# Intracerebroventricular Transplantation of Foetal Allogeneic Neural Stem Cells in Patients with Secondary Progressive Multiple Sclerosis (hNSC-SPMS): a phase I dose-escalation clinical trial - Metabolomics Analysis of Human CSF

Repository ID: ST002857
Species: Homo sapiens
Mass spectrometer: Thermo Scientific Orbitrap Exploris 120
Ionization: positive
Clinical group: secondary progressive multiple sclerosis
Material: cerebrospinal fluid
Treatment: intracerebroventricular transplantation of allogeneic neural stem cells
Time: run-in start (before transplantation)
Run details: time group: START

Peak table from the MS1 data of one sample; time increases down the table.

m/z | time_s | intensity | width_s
688.1619 | 129 | 4.2e5 | 3
350.2302 | 129 | 3.7e5 | 2
263.1617 | 129 | 1.6e5 | 3
181.1223 | 129 | 1.6e5 | 1
125.0962 | 129 | 7.7e4 | 1
241.1799 | 129 | 7.1e4 | 7
420.2721 | 129 | 6.5e4 | 4
359.2405 | 129 | 5.9e4 | 2
165.0910 | 129 | 5.3e4 | 1
291.1930 | 129 | 5.0e4 | 8
433.0646 | 129 | 4.9e4 | 2
480.1573 | 129 | 4.8e4 | 3
211.1304 | 129 | 5.2e5 | 1
485.1128 | 129 | 2.1e5 | 2
165.1386 | 129 | 1.9e5 | 1
407.3462 | 129 | 1.8e5 | 3
645.1871 | 129 | 1.7e5 | 3
99.0138 | 129 | 1.2e5 | 2
243.1956 | 129 | 7.1e4 | 1
333.2037 | 129 | 6.3e4 | 9
68.9935 | 129 | 6.1e4 | 5
343.2857 | 129 | 5.1e4 | 2
595.2226 | 129 | 5.0e4 | 3
89.0084 | 129 | 4.8e4 | 3
262.1778 | 130 | 2.8e5 | 1
240.1958 | 130 | 1.7e5 | 1
398.3407 | 130 | 1.6e5 | 4
397.3326 | 130 | 1.2e5 | 4
384.3249 | 130 | 1.1e5 | 5
393.3302 | 130 | 8.2e4 | 4
283.0304 | 130 | 8.1e4 | 1
319.1880 | 130 | 5.4e4 | 3
329.0053 | 130 | 9.0e5 | 1
173.1648 | 130 | 7.5e5 | 1
111.1170 | 130 | 6.8e5 | 1
311.1854 | 130 | 5.9e5 | 1
431.0681 | 130 | 2.7e5 | 2
333.1673 | 130 | 2.3e5 | 1
277.2010 | 130 | 1.6e5 | 1
294.2276 | 130 | 1.4e5 | 1
359.0285 | 130 | 6.0e4 | 2
556.1729 | 130 | 5.7e4 | 8
264.1934 | 130 | 4.5e5 | 2
255.1565 | 130 | 1.8e5 | 1
90.0084 | 130 | 9.7e4 | 4
339.2141 | 130 | 9.5e4 | 2
183.9879 | 130 | 6.0e4 | 1
242.2115 | 130 | 5.7e5 | 1
209.1536 | 130 | 5.1e5 | 1
387.1932 | 130 | 4.8e5 | 1
275.1617 | 130 | 1.5e5 | 1
315.2142 | 130 | 1.4e5 | 2
253.1800 | 130 | 1.3e5 | 1
449.0788 | 130 | 8.7e4 | 2
194.1540 | 130 | 4.9e4 | 2
261.1098 | 131 | 1.2e5 | 1
237.1848 | 131 | 1.1e5 | 2
229.0681 | 131 | 7.3e4 | 1
235.0690 | 131 | 8.6e5 | 1
276.0956 | 131 | 4.6e5 | 1
235.1304 | 131 | 3.6e5 | 1
690.3980 | 131 | 3.3e5 | 1
127.0391 | 131 | 1.2e5 | 2
213.1481 | 131 | 7.5e4 | 2
501.2967 | 131 | 4.6e4 | 2
299.1490 | 131 | 8.1e5 | 1
356.0690 | 131 | 7.6e5 | 1
357.0669 | 131 | 5.3e5 | 1
135.0805 | 131 | 5.1e5 | 1
165.0757 | 131 | 4.5e5 | 1
867.3719 | 131 | 4.5e5 | 1
446.2537 | 131 | 2.6e5 | 1
184.1696 | 131 | 2.1e5 | 1
494.2539 | 131 | 1.9e5 | 1
310.2377 | 131 | 1.9e5 | 3
292.2272 | 131 | 1.8e5 | 5
483.2488 | 131 | 1.8e5 | 1
256.5823 | 131 | 1.6e5 | 1
223.0088 | 131 | 1.4e5 | 2
135.0791 | 131 | 1.3e5 | 1
473.2648 | 131 | 1.2e5 | 2
277.1071 | 131 | 1.2e5 | 1
764.4348 | 131 | 1.1e5 | 1
502.2800 | 131 | 8.7e4 | 1
199.1693 | 131 | 7.7e4 | 3
839.4189 | 131 | 7.5e4 | 1
787.6687 | 131 | 6.5e4 | 14
295.1904 | 131 | 6.7e5 | 1
249.2061 | 131 | 4.0e5 | 1
177.0546 | 131 | 3.7e5 | 1
149.0233 | 131 | 3.6e5 | 1
391.0915 | 131 | 2.7e5 | 1
573.1684 | 131 | 2.6e5 | 1
223.0965 | 131 | 2.2e5 | 1
408.1181 | 131 | 1.8e5 | 1
211.1693 | 131 | 1.6e5 | 1
435.0553 | 131 | 1.5e5 | 2
243.5221 | 131 | 1.4e5 | 1
445.0109 | 131 | 1.2e5 | 1
264.5875 | 131 | 1.1e5 | 1
193.1587 | 131 | 9.9e4 | 1
254.5847 | 131 | 8.6e4 | 1
285.2061 | 131 | 5.5e4 | 3
102.0552 | 131 | 4.5e4 | 4
277.1774 | 132 | 4.7e5 | 1
80.0495 | 132 | 3.5e5 | 3
255.1955 | 132 | 2.8e5 | 1
123.9645 | 132 | 1.8e5 | 5
130.5334 | 132 | 1.7e5 | 8
746.4248 | 132 | 1.7e5 | 2
233.1512 | 132 | 1.3e5 | 1
111.5221 | 132 | 1.2e5 | 5
710.1489 | 132 | 9.9e4 | 4
69.0447 | 132 | 7.8e4 | 2
98.0137 | 132 | 7.6e4 | 6
669.1565 | 132 | 7.0e4 | 4
75.0998 | 132 | 7.0e4 | 3
380.2795 | 132 | 5.3e4 | 2
402.2617 | 132 | 4.9e4 | 6
169.1587 | 132 | 4.6e4 | 4
924.2707 | 132 | 1.9e5 | 4
925.2712 | 132 | 1.8e5 | 4
704.1934 | 132 | 1.4e5 | 3
174.1277 | 132 | 1.4e5 | 9
99.0138 | 132 | 1.2e5 | 3
100.1123 | 132 | 7.6e4 | 7
703.2148 | 132 | 6.8e4 | 3
209.9460 | 132 | 6.5e4 | 5
745.1547 | 132 | 5.4e4 | 2
313.1985 | 132 | 5.0e4 | 1
294.8656 | 132 | 4.5e4 | 4
116.0528 | 132 | 8.5e5 | 1
185.1356 | 132 | 6.4e5 | 1
113.0711 | 132 | 4.6e5 | 1
171.1380 | 132 | 4.5e5 | 1
423.1992 | 132 | 4.2e5 | 1
167.1251 | 132 | 4.0e5 | 1
83.0605 | 132 | 3.7e5 | 1
780.1914 | 132 | 1.0e5 | 4
787.1449 | 132 | 5.7e4 | 3
413.2875 | 133 | 4.3e5 | 1
305.2088 | 133 | 1.0e5 | 1
481.0607 | 133 | 8.2e4 | 4
155.1291 | 133 | 5.5e4 | 2
218.9197 | 133 | 9.4e4 | 13
373.2949 | 133 | 8.5e4 | 2
927.2700 | 133 | 7.8e4 | 5
77.9988 | 133 | 5.8e4 | 5
188.0921 | 133 | 6.9e5 | 1
114.0735 | 133 | 5.3e5 | 1
332.2197 | 133 | 3.6e5 | 2
304.8943 | 133 | 2.6e5 | 5
930.2266 | 133 | 2.3e5 | 5
167.0554 | 133 | 2.0e5 | 1
372.8818 | 133 | 1.2e5 | 4
785.1471 | 133 | 1.1e5 | 6
201.1849 | 133 | 1.0e5 | 1
336.2509 | 133 | 9.3e4 | 2
422.2879 | 133 | 7.9e4 | 7
90.0084 | 133 | 7.7e4 | 2
711.1466 | 133 | 6.6e4 | 4
189.0917 | 133 | 6.6e4 | 1
408.3084 | 133 | 5.9e4 | 9
323.1465 | 133 | 5.8e4 | 1
183.1743 | 133 | 5.7e4 | 6
799.1602 | 133 | 4.9e4 | 4
786.1836 | 133 | 4.5e4 | 5
269.1723 | 133 | 3.4e5 | 1
179.1066 | 133 | 2.6e5 | 1
149.0449 | 133 | 1.6e5 | 2
709.1477 | 133 | 1.5e5 | 5
190.0713 | 133 | 1.0e5 | 2
283.1904 | 133 | 5.8e4 | 1
89.0084 | 133 | 4.9e4 | 4
85.0762 | 134 | 8.6e5 | 2
124.0871 | 134 | 8.4e5 | 1
83.0605 | 134 | 7.7e5 | 1
305.1724 | 134 | 2.5e5 | 1
128.1184 | 134 | 2.1e5 | 2
87.0918 | 134 | 2.1e5 | 2
101.0712 | 134 | 1.8e5 | 2
137.1326 | 134 | 1.7e5 | 1
126.1027 | 134 | 1.6e5 | 2
163.0978 | 134 | 1.5e5 | 2
179.0927 | 134 | 1.2e5 | 2
153.1135 | 134 | 8.4e4 | 2
112.0871 | 134 | 7.4e4 | 2
371.2772 | 134 | 4.5e4 | 4
165.1135 | 134 | 4.5e4 | 2
929.2259 | 134 | 2.5e5 | 5
303.1204 | 134 | 8.1e4 | 1
435.1780 | 134 | 1.8e5 | 1
329.2687 | 134 | 1.4e5 | 2
411.2718 | 134 | 1.1e5 | 3
278.2091 | 134 | 5.3e5 | 1
212.2009 | 134 | 4.8e5 | 1
256.2271 | 134 | 4.1e5 | 1
451.2093 | 134 | 3.8e5 | 1
559.1318 | 134 | 3.3e5 | 15
369.2612 | 134 | 3.0e5 | 2
